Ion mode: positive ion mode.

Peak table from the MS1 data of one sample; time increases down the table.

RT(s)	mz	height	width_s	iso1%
254	629.661	2.4e4	1	-
254	734.783	2.3e4	2	-
254	635.665	2.2e4	2	-
254	634.971	2.0e4	2	-
254	627.361	1.6e4	3	-
254	637.828	5.4e4	2	-
254	637.974	4.7e4	2	-
254	631.825	4.5e4	3	-
254	626.807	3.8e4	2	-
254	638.822	3.6e4	2	-
254	638.678	3.3e4	2	-
254	638.540	3.3e4	2	-
254	644.125	3.0e4	3	-
254	644.824	2.8e4	2	-
254	733.949	2.8e4	3	-
254	637.123	2.8e4	2	-
254	741.288	2.6e4	3	-
254	637.422	2.5e4	2	-
254	637.686	2.4e4	2	-
254	726.277	2.2e4	2	170
254	641.669	2.1e4	2	-
254	733.630	2.1e4	2	-
254	741.454	2.1e4	2	-
254	636.972	2.0e4	2	-
254	740.461	1.9e4	2	-
254	561.227	1.8e4	2	-
254	885.936	1.8e4	2	-
254	560.977	1.8e4	2	-
254	631.269	1.7e4	2	-
254	732.959	1.7e4	2	-
254	561.719	1.5e4	2	-
254	643.836	1.4e4	2	-
254	631.685	4.6e4	2	-
254	632.383	3.3e4	2	-
254	644.253	2.9e4	2	47
254	644.970	2.8e4	3	-
254	638.124	2.7e4	2	-
254	650.405	2.6e4	2	-
254	566.474	2.6e4	2	-
254	643.978	2.2e4	2	-
254	748.635	2.2e4	2	-
254	650.552	2.1e4	2	-
254	644.683	2.1e4	1	-
254	572.232	2.1e4	2	-
254	651.399	1.8e4	2	-
254	740.638	1.8e4	2	131
254	643.422	1.8e4	2	-
254	650.980	1.7e4	2	-
254	571.983	1.7e4	1	-
254	574.235	1.7e4	2	-
254	566.728	1.7e4	2	-
254	587.652	1.6e4	2	63
254	755.960	1.6e4	2	-
254	561.098	1.6e4	2	-
254	645.521	1.5e4	2	-
254	640.976	1.5e4	2	-
254	749.453	1.3e4	2	-
254	571.235	1.2e4	2	-
254	565.854	1.1e4	2	-
255	656.695	1.9e4	2	-
255	649.982	1.9e4	2	-
255	572.107	1.7e4	2	-
255	561.469	1.5e4	2	-
255	763.305	1.3e4	1	-
255	651.675	1.2e4	1	-
255	580.356	1.2e4	2	-
255	577.239	1.2e4	2	-
255	656.833	2.3e4	2	-
255	663.138	1.7e4	2	-
255	588.491	1.5e4	3	-
255	663.689	1.5e4	1	-
255	582.612	1.5e4	1	-
255	771.470	1.1e4	2	-
255	656.285	1.1e4	1	-
255	663.986	1.1e4	2	-
255	669.989	1.0e4	2	-
255	583.481	1.0e4	2	-
255	669.565	1.0e4	2	-
255	583.239	1.5e4	2	-
255	582.987	1.4e4	2	-
255	663.838	1.4e4	2	-
255	113.963	1.3e4	83	-
255	762.477	1.0e4	2	-
255	675.709	1.0e4	1	-
255	609.217	8.4e3	3	-
256	599.494	9.0e3	2	-
256	609.873	7.8e3	3	-
256	591.864	6.2e3	2	-
256	623.891	7.8e3	3	-
256	623.065	6.2e3	5	-
257	246.244	8.5e4	2	-
257	479.142	2.9e4	4	19
257	470.136	1.2e4	2	-
257	601.879	9.5e3	2	-
257	472.135	9.0e3	2	-
257	645.738	6.2e3	4	-
257	630.390	6.3e3	4	-
257	439.161	6.3e3	2	-
258	601.708	7.6e3	4	-
258	398.342	7.5e3	2	-
258	202.216	7.1e3	2	-
258	594.366	8.4e3	4	-
258	290.074	9.1e3	4	-
259	353.225	6.6e3	3	-
259	261.110	4.2e4	3	-
261	199.183	1.5e4	2	-
261	262.236	1.1e4	2	-
263	412.283	7.5e3	2	35
265	246.151	1.5e4	4	-
265	272.933	7.1e3	6	-
266	231.907	6.4e3	13	-
271	232.929	7.9e4	1	-
271	279.097	5.2e4	2	17
271	298.045	4.2e4	1	-
271	198.940	1.5e4	2	-
271	188.918	1.2e4	1	-
271	272.936	7.9e3	4	-
274	255.942	1.0e4	3	-
274	557.218	7.0e3	3	34
274	143.996	2.7e4	105	-
275	272.933	7.4e3	8	-
276	160.986	8.0e3	39	-
276	185.114	6.7e3	41	-
276	287.173	7.8e3	2	-
277	367.134	6.6e3	3	-
279	250.177	1.7e4	6	-
280	279.092	1.1e4	31	-
280	272.936	8.2e3	7	-
281	231.904	6.6e3	3	-
282	271.188	1.1e4	3	-
283	225.195	5.4e4	2	13
284	292.153	1.8e4	3	17
284	292.150	1.9e4	3	17
284	583.259	8.1e3	3	32
286	156.041	1.0e4	122	-
287	130.967	2.6e4	104	-
287	231.907	6.2e3	5	-
287	165.046	6.2e3	82	-
288	128.019	9.3e3	121	-
290	353.156	1.1e4	2	18
292	309.132	2.7e4	3	11
292	128.951	1.3e4	121	-
294	97.992	3.9e4	106	-
294	299.183	3.4e4	3	16
294	414.299	2.1e4	2	26
296	160.986	7.2e3	66	-
297	290.271	9.1e4	2	14
298	236.999	6.2e3	5	-
298	112.978	1.1e4	122	-
298	344.220	6.6e3	2	-
299	616.177	8.2e4	3	32
299	245.077	6.4e3	3	-
301	188.919	1.4e4	1	-
301	318.879	1.3e4	2	-
301	101.950	1.1e4	34	-
301	231.908	9.2e3	18	-
301	280.097	8.0e3	2	-
301	151.034	6.9e3	113	-
301	214.089	4.6e4	123	-
301	167.012	1.5e4	118	-
301	272.933	8.5e3	22	-
301	255.945	1.4e4	52	-
302	272.257	7.1e3	3	-
303	158.961	1.0e4	114	-
304	200.237	2.2e4	2	14
304	82.014	6.3e3	120	-
305	288.291	2.7e4	3	-
306	142.976	3.5e4	122	-
306	215.158	8.0e4	3	11
306	535.206	3.5e4	3	24
306	216.158	8.4e3	3	-
307	318.106	1.4e4	3	16
308	254.246	1.5e4	3	-
309	272.933	8.4e3	6	-
309	214.252	1.0e4	3	-
310	350.987	7.2e3	4	-
310	348.990	7.1e3	3	-
310	239.966	8.6e3	62	-
312	184.002	1.2e4	113	-
312	256.299	8.2e3	3	-
312	232.930	6.2e3	3	-
313	123.040	1.2e4	122	-
313	272.936	8.0e3	3	-
313	230.246	2.8e4	3	-
313	255.942	1.1e4	3	-
313	255.945	1.2e4	26	-
314	231.910	6.4e3	3	-
316	272.933	8.2e3	7	-
319	272.936	8.4e3	3	-
319	280.263	5.8e4	2	15
319	174.127	2.9e4	3	13
319	298.274	9.3e3	2	23
320	387.322	4.9e4	2	19
321	324.236	1.1e4	2	25
322	110.008	1.5e4	120	-
323	231.907	6.5e3	18	-
324	185.114	7.1e3	79	-
324	358.295	6.6e3	3	-
325	453.166	7.6e3	3	-
325	437.193	2.4e4	3	24
